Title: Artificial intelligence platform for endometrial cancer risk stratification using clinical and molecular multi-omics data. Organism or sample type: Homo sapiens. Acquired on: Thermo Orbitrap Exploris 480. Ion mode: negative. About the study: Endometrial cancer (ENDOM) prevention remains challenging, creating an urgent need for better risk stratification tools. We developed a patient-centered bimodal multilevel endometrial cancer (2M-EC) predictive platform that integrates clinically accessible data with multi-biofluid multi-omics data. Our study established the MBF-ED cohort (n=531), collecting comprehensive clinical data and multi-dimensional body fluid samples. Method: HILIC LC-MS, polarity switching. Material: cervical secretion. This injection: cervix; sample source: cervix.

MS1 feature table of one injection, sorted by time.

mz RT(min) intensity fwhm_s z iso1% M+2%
486.299 3.60 1.6e5 3 - - -
636.350 3.60 1.6e5 9 - - -
311.159 3.60 1.5e5 7 - - -
378.203 3.60 1.4e5 7 - - -
144.046 3.60 1.4e5 23 - - -
179.108 3.60 1.2e5 11 - - -
223.028 3.61 6.8e5 8 - - -
701.513 3.61 6.7e5 14 1 56 -
450.299 3.61 5.8e5 5 1 22 -
110.061 3.61 5.5e5 10 - - -
808.511 3.61 4.9e5 13 1 62 -
269.151 3.61 4.0e5 6 - - -
524.278 3.61 3.8e5 5 - - -
184.062 3.61 3.6e5 13 - - -
826.500 3.61 3.5e5 7 - - -
699.497 3.61 3.1e5 15 1 48 -
784.513 3.61 3.0e5 5 1 44 -
291.005 3.61 2.6e5 6 - - -
87.617 3.61 2.5e5 11 - - -
265.075 3.61 2.4e5 8 - - -
253.217 3.61 2.4e5 55 - - -
166.051 3.61 2.2e5 6 - - -
892.532 3.61 2.0e5 3 - - -
901.544 3.61 1.9e5 17 1 71 -
458.267 3.61 1.8e5 4 - - -
300.056 3.61 1.1e5 10 - - -
602.347 3.62 5.4e5 6 1 35 -
518.286 3.62 5.3e5 5 1 20 -
210.017 3.62 5.2e5 10 - - -
127.001 3.62 3.7e5 33 - - -
501.282 3.62 3.5e5 6 - - -
761.517 3.62 2.5e5 11 - - -
361.126 3.62 2.3e5 10 - - -
494.242 3.62 2.2e5 5 - - -
303.233 3.62 2.1e5 11 - - -
529.313 3.62 2.1e5 6 - - -
606.377 3.62 1.9e5 4 - - -
140.072 3.62 1.8e5 9 - - -
532.341 3.62 1.7e5 4 - - -
314.135 3.62 1.6e5 9 - - -
915.522 3.62 1.5e5 6 - - -
457.267 3.63 3.1e5 7 - - -
460.284 3.63 2.5e5 5 - - -
758.499 3.63 2.0e5 11 - - -
530.325 3.63 1.7e5 4 - - -
492.257 3.63 1.4e5 6 - - -
521.262 3.63 1.2e5 4 - - -
312.823 3.63 1.2e5 19 - - -
103.040 3.64 1.2e6 10 - - -
344.017 3.64 5.5e5 18 1 15 -
556.319 3.64 2.1e5 3 - - -
171.139 3.64 1.9e5 39 - - -
534.357 3.64 1.8e5 6 - - -
518.354 3.64 1.5e5 4 - - -
474.076 3.64 1.3e5 8 - - -
664.381 3.64 1.2e5 4 - - -
528.310 3.65 5.4e5 8 - - -
423.108 3.65 2.0e5 11 - - -
347.110 3.65 1.9e5 12 - - -
558.332 3.65 1.8e5 10 - - -
386.077 3.65 1.6e5 13 - - -
461.267 3.65 1.6e5 4 - - -
437.268 3.65 1.5e5 3 - - -
662.365 3.65 1.4e5 3 - - -
517.255 3.65 1.3e5 8 - - -
583.337 3.65 1.1e5 3 - - -
247.112 3.67 8.8e5 5 1 13 -
342.020 3.67 5.6e5 18 - - -
604.362 3.67 1.9e5 3 - - -
568.363 3.67 1.8e5 5 - - -
229.119 3.67 1.7e5 8 - - -
433.237 3.67 1.2e5 4 - - -
254.151 3.67 1.2e5 8 - - -
254.034 3.68 4.4e5 6 - - -
435.252 3.68 2.6e5 18 - - -
557.322 3.68 2.2e5 6 - - -
142.066 3.68 1.9e5 7 - - -
186.056 3.68 1.5e5 6 - - -
334.178 3.68 1.4e5 5 - - -
360.160 3.68 1.4e5 5 - - -
141.067 3.68 1.2e5 15 - - -
135.045 3.68 1.1e5 13 - - -
578.347 3.69 2.1e6 5 1 27 -
340.188 3.69 6.2e5 5 - - -
293.151 3.69 3.7e5 9 - - -
344.219 3.69 2.7e5 7 - - -
530.302 3.69 2.6e5 4 - - -
409.236 3.69 2.2e5 5 - - -
494.326 3.69 1.9e5 5 - - -
169.062 3.69 1.8e5 34 - - -
495.273 3.69 1.2e5 5 - - -
199.072 3.69 1.2e5 9 - - -
524.279 3.70 4.6e5 6 - - -
494.362 3.70 2.3e5 5 - - -
201.113 3.70 2.0e5 5 - - -
636.350 3.70 1.9e5 5 - - -
526.294 3.70 1.6e5 9 - - -
130.087 3.70 1.2e5 13 - - -
233.029 3.70 1.1e5 7 - - -
500.279 3.71 1.8e6 5 1 28 -
173.008 3.71 4.3e5 7 - - -
492.346 3.71 3.6e5 5 - - -
108.020 3.71 3.6e5 7 - - -
413.277 3.71 2.7e5 6 - - -
414.127 3.71 1.4e5 6 - - -
165.006 3.71 1.3e5 5 - - -
101.024 3.72 1.3e6 5 - - -
562.313 3.72 3.7e5 5 1 21 -
552.331 3.72 2.9e5 5 1 25 -
566.383 3.72 2.4e5 5 - - -
596.305 3.72 2.4e5 19 - - -
228.124 3.72 2.2e5 9 - - -
198.114 3.72 2.0e5 7 - - -
212.060 3.72 1.9e5 5 - - -
540.331 3.72 1.8e5 5 - - -
341.016 3.72 1.8e5 7 - - -
568.399 3.72 1.8e5 5 - - -
877.544 3.72 1.7e5 9 1 45 -
150.019 3.72 1.6e5 7 - - -
538.270 3.72 1.5e5 3 - - -
337.015 3.72 1.5e5 7 - - -
208.985 3.72 1.5e5 6 - - -
255.011 3.72 1.2e5 7 - - -
247.119 3.72 1.1e5 6 - - -
502.295 3.73 3.7e5 5 1 32 -
560.297 3.73 2.2e5 5 - - -
536.253 3.73 1.4e5 3 - - -
325.042 3.74 5.7e5 7 - - -
250.952 3.74 3.2e5 8 - - -
152.024 3.74 2.8e5 8 - - -
266.946 3.74 2.0e5 6 - - -
466.295 3.74 1.6e5 6 - - -
236.004 3.75 7.9e5 9 - - -
144.067 3.75 6.5e5 6 - - -
540.368 3.75 4.8e5 5 1 38 -
476.279 3.77 2.0e6 5 1 25 -
466.331 3.77 7.5e5 5 1 29 -
235.109 3.77 3.5e5 5 1 21 -
158.082 3.77 2.4e5 7 - - -
452.279 3.78 1.7e6 5 1 28 6
122.976 3.78 5.6e5 14 - - -
491.290 3.78 3.3e5 6 1 32 -
273.128 3.78 1.3e5 5 - - -
313.120 3.79 2.1e5 8 - - -
252.088 3.79 1.9e5 5 - - -
136.892 3.79 1.8e5 14 - - -
105.989 3.79 1.8e5 45 - - -
246.135 3.79 1.3e5 6 - - -
275.104 3.80 5.1e5 5 - - -
242.140 3.80 2.9e5 6 - - -
450.263 3.80 1.9e5 5 - - -
593.184 3.81 2.5e5 5 1 32 88
620.203 3.81 1.7e5 5 - - -
143.108 3.81 1.7e5 25 - - -
448.307 3.82 2.0e6 9 1 28 6
340.188 3.83 4.6e5 6 1 20 -
438.299 3.83 3.9e5 5 1 23 -
265.120 3.83 2.6e5 5 - - -
122.025 3.85 8.5e5 4 - - -
216.124 3.85 7.1e5 6 - - -
349.077 3.85 2.5e5 4 - - -
73.030 3.87 5.7e5 11 - - -
215.140 3.88 6.6e5 5 - - -
210.038 3.88 4.5e5 5 - - -
334.178 3.88 1.7e5 5 - - -
534.224 3.88 1.4e5 5 - - -
101.061 3.89 6.4e5 44 - - -
325.032 3.89 2.8e5 7 - - -
283.069 3.89 2.0e5 5 - - -
87.045 3.90 3.6e5 72 - - -
194.049 3.90 3.1e5 5 - - -
379.087 3.91 9.6e5 6 - - -
119.035 3.91 5.0e5 10 - - -
395.057 3.91 3.3e5 9 - - -
157.087 3.91 2.4e5 17 - - -
203.042 3.91 2.4e5 8 - - -
425.066 3.91 2.0e5 9 - - -
71.014 3.92 1.6e6 9 - - -
222.011 3.92 9.5e5 7 - - -
263.059 3.92 8.2e5 6 - - -
223.016 3.92 4.5e5 7 - - -
352.051 3.92 3.4e5 7 - - -
99.926 3.92 3.0e5 9 - - -
372.079 3.92 2.0e5 4 - - -
148.980 3.92 2.0e5 5 - - -
148.991 3.93 4.1e5 6 - - -
471.225 3.93 3.9e5 11 - - -
125.097 3.93 2.8e5 5 - - -
298.990 3.94 8.2e5 7 - - -
818.816 3.94 2.3e5 49 - - -
174.002 3.95 6.7e5 15 - - -
243.968 3.95 6.2e5 6 - - -
146.983 3.95 4.8e5 8 - - -
172.955 3.95 2.2e5 8 - - -
111.020 3.97 1.3e6 7 - - -
345.060 3.97 3.7e5 15 - - -
341.037 3.97 3.6e5 7 - - -
439.173 3.97 3.3e5 9 - - -
313.052 3.98 4.9e5 9 - - -
219.019 3.98 3.4e5 8 - - -
412.154 3.98 2.9e5 7 - - -
414.150 3.98 2.6e5 4 - - -
155.010 3.99 5.1e5 5 - - -
89.013 3.99 4.2e5 8 - - -
89.047 3.99 4.0e5 7 - - -
262.025 3.99 2.6e5 5 - - -
180.042 3.99 2.1e5 6 - - -
215.104 3.99 2.1e5 5 - - -
325.185 3.99 1.6e5 10 - - -
330.204 3.99 1.6e5 3 - - -
171.028 4.00 2.0e6 15 - - -
263.104 4.00 5.0e5 6 - - -
372.079 4.00 2.0e5 10 - - -
441.040 4.00 2.0e5 5 - - -
220.147 4.00 1.5e5 9 - - -
400.073 4.00 1.4e5 11 - - -
197.130 4.01 4.2e5 5 - - -
143.108 4.01 1.2e5 22 - - -
223.082 4.02 1.5e5 5 - - -
91.029 4.03 1.3e6 5 - - -
119.976 4.03 1.9e5 29 - - -
132.013 4.05 1.6e5 5 - - -
146.966 4.06 8.9e5 50 - - -
128.035 4.06 3.3e5 10 - - -
105.989 4.06 2.1e5 51 - - -
155.046 4.06 1.5e5 10 - - -
279.135 4.06 1.1e5 6 - - -
127.001 4.08 1.9e5 5 - - -
230.140 4.09 3.5e5 5 - - -
265.120 4.09 1.9e5 9 - - -
211.109 4.10 2.6e5 21 - - -
157.012 4.10 1.6e5 9 - - -
103.040 4.11 1.8e6 3 - - -
150.042 4.11 2.8e5 6 - - -
257.044 4.11 1.4e5 9 - - -
160.062 4.12 2.3e5 7 - - -
237.098 4.12 2.0e5 9 - - -
297.119 4.12 1.3e5 8 - - -
215.054 4.12 1.1e5 5 - - -
129.019 4.14 4.5e5 7 - - -
174.017 4.14 2.4e5 5 - - -
103.040 4.15 1.9e6 8 - - -
101.024 4.15 7.3e5 8 - - -
127.001 4.15 4.6e5 24 - - -
99.009 4.15 2.5e5 9 - - -
266.089 4.15 1.1e5 7 - - -
116.929 4.16 7.6e5 4 - - -
300.193 4.16 2.2e5 7 - - -
407.075 4.16 1.1e5 5 - - -
96.009 4.18 1.4e5 42 - - -
192.043 4.18 1.2e5 5 - - -
90.028 4.19 1.7e6 15 - - -
312.157 4.19 2.8e5 7 - - -
135.051 4.19 1.1e5 41 - - -
235.039 4.20 3.4e5 7 - - -
357.214 4.20 1.7e5 6 - - -
171.947 4.20 1.3e5 19 - - -
98.061 4.20 1.1e5 9 - - -
75.009 4.21 8.5e5 5 - - -
101.024 4.22 8.4e5 4 - - -
302.055 4.22 1.1e5 5 - - -
371.230 4.23 4.0e5 5 1 17 -
263.628 4.23 3.0e5 6 2 24 -
235.109 4.23 2.3e5 6 - - -
561.304 4.23 1.2e5 7 - - -
167.013 4.24 2.7e5 6 - - -
493.258 4.24 1.7e5 5 1 37 -
195.114 4.24 1.3e5 7 - - -
112.004 4.24 1.2e5 50 - - -
202.109 4.25 2.4e5 9 - - -
188.022 4.25 1.9e5 6 - - -
201.125 4.26 5.7e5 7 - - -
109.041 4.26 3.2e5 69 - - -
117.056 4.26 3.0e5 9 - - -
572.299 4.26 1.4e5 6 - - -
231.027 4.28 2.6e5 6 - - -
568.268 4.28 2.6e5 7 1 26 -
316.188 4.28 1.4e5 7 - - -
146.025 4.28 1.2e5 69 - - -
231.135 4.29 4.1e5 6 - - -
261.125 4.29 3.0e5 6 - - -
153.031 4.29 2.9e5 8 - - -
187.109 4.29 1.6e5 6 - - -
257.176 4.29 1.1e5 9 - - -
229.012 4.30 4.8e5 6 1 10 -
122.976 4.30 3.9e5 41 - - -
328.040 4.30 1.4e5 7 - - -
75.009 4.31 8.7e5 6 - - -
524.300 4.31 6.7e5 7 1 26 -
546.284 4.31 3.7e5 6 1 32 -
154.051 4.31 2.5e5 31 - - -
245.086 4.31 2.0e5 21 - - -
437.269 4.31 1.7e5 8 1 24 -
104.043 4.31 1.4e5 7 - - -
187.038 4.31 1.2e5 9 - - -
73.030 4.32 1.0e6 15 1 4 -
544.267 4.32 7.1e5 7 1 30 -
112.988 4.32 4.6e5 73 - - -
242.140 4.32 3.2e5 5 - - -
299.074 4.32 2.5e5 25 - - -
112.040 4.32 2.4e5 71 - - -
626.269 4.32 1.7e5 6 1 37 -
435.252 4.33 1.1e6 7 1 26 -
560.240 4.33 2.3e5 6 1 32 -
185.043 4.33 1.7e5 7 - - -
520.268 4.35 9.4e5 7 1 29 -
227.104 4.35 8.6e5 6 1 17 -
344.017 4.35 3.6e5 33 - - -
433.236 4.35 2.2e5 7 1 34 -
183.114 4.35 1.4e5 5 - - -
317.172 4.35 1.3e5 5 - - -
542.250 4.35 1.3e5 5 - - -
219.081 4.36 3.1e5 5 - - -
619.289 4.38 6.9e5 5 1 30 -
119.035 4.38 4.6e5 15 - - -
326.093 4.38 3.8e5 33 - - -
87.009 4.39 5.1e5 3 - - -
227.140 4.39 2.2e5 11 - - -
494.253 4.39 1.7e5 6 - - -
312.823 4.39 1.4e5 41 - - -
681.323 4.39 1.2e5 4 - - -
251.104 4.40 2.2e5 7 - - -
621.304 4.40 2.0e5 6 1 41 25
597.305 4.41 5.9e5 5 1 25 -
172.098 4.42 1.6e6 7 1 9 -
342.020 4.42 3.5e5 34 - - -
221.006 4.42 1.1e5 7 - - -
451.220 4.42 1.1e5 5 - - -
116.035 4.43 4.4e5 11 - - -
183.016 4.44 1.1e6 11 1 6 -
595.289 4.44 5.1e5 5 1 30 -
212.024 4.45 1.2e6 7 - - -
165.005 4.45 1.5e5 12 - - -
140.010 4.45 1.1e5 14 - - -
231.135 4.46 6.4e5 7 - - -
258.029 4.46 6.1e5 7 - - -
571.289 4.46 5.7e5 5 1 26 -
73.030 4.46 5.2e5 4 - - -
238.093 4.46 2.0e5 8 - - -
118.918 4.46 1.1e5 39 - - -
187.109 4.48 2.4e5 7 - - -
75.009 4.49 1.0e6 11 - - -
87.009 4.50 4.5e5 4 - - -
357.062 4.51 2.3e5 6 1 21 -
182.032 4.51 2.3e5 7 - - -
138.971 4.51 1.9e5 32 - - -
139.026 4.51 1.4e5 13 - - -
371.230 4.51 1.4e5 5 - - -
464.302 4.51 1.3e5 5 - - -
88.040 4.52 7.3e5 5 - - -
74.025 4.52 5.0e5 20 - - -
567.315 4.52 1.3e5 5 - - -
130.051 4.53 9.2e5 7 1 7 -
158.939 4.53 5.3e5 56 - - -
79.957 4.53 3.5e5 43 - - -
143.992 4.53 1.4e5 43 - - -
116.929 4.54 1.4e6 29 - - -
73.030 4.55 5.7e5 7 - - -
88.004 4.56 1.6e5 8 - - -
302.172 4.56 1.5e5 7 - - -
428.252 4.58 2.3e5 6 - - -
283.078 4.59 5.5e5 11 - - -
101.061 4.59 4.2e5 264 - - -
111.020 4.59 3.2e5 21 - - -
385.162 4.59 1.5e5 6 - - -
134.895 4.60 5.2e5 10 - - -
117.929 4.60 1.7e5 13 - - -
136.892 4.60 1.5e5 11 - - -
222.030 4.61 1.4e5 7 - - -
262.049 4.61 1.4e5 7 - - -
300.009 4.61 1.3e5 11 - - -
204.065 4.61 1.2e5 7 - - -
110.036 4.61 1.1e5 50 - - -
203.083 4.62 1.3e6 6 1 12 -
256.060 4.62 1.2e6 12 1 9 34
147.045 4.62 1.1e6 7 1 10 -
246.075 4.62 1.0e6 7 1 12 6
87.009 4.62 4.7e5 6 - - -
210.017 4.62 3.0e5 29 - - -
351.133 4.62 1.6e5 5 - - -
249.049 4.63 4.5e5 7 - - -
73.030 4.64 5.5e5 5 - - -
87.020 4.64 4.9e5 15 - - -
285.086 4.64 1.4e5 5 - - -
187.109 4.65 3.3e5 8 - - -
225.065 4.65 2.3e5 5 - - -
298.141 4.66 3.2e5 12 - - -
431.179 4.66 1.1e5 5 - - -
101.024 4.68 1.4e6 12 - - -
201.125 4.68 8.1e5 5 1 10 -
177.991 4.68 4.2e5 27 - - -
260.072 4.68 1.3e5 8 - - -
98.025 4.69 1.9e6 6 - - -
102.020 4.69 5.0e5 9 - - -
87.009 4.69 4.8e5 15 - - -
285.094 4.69 2.4e5 8 - - -
364.088 4.69 1.7e5 6 - - -
131.071 4.69 1.3e5 85 - - -
73.030 4.70 5.4e5 13 - - -
126.905 4.70 3.5e5 62 - - -
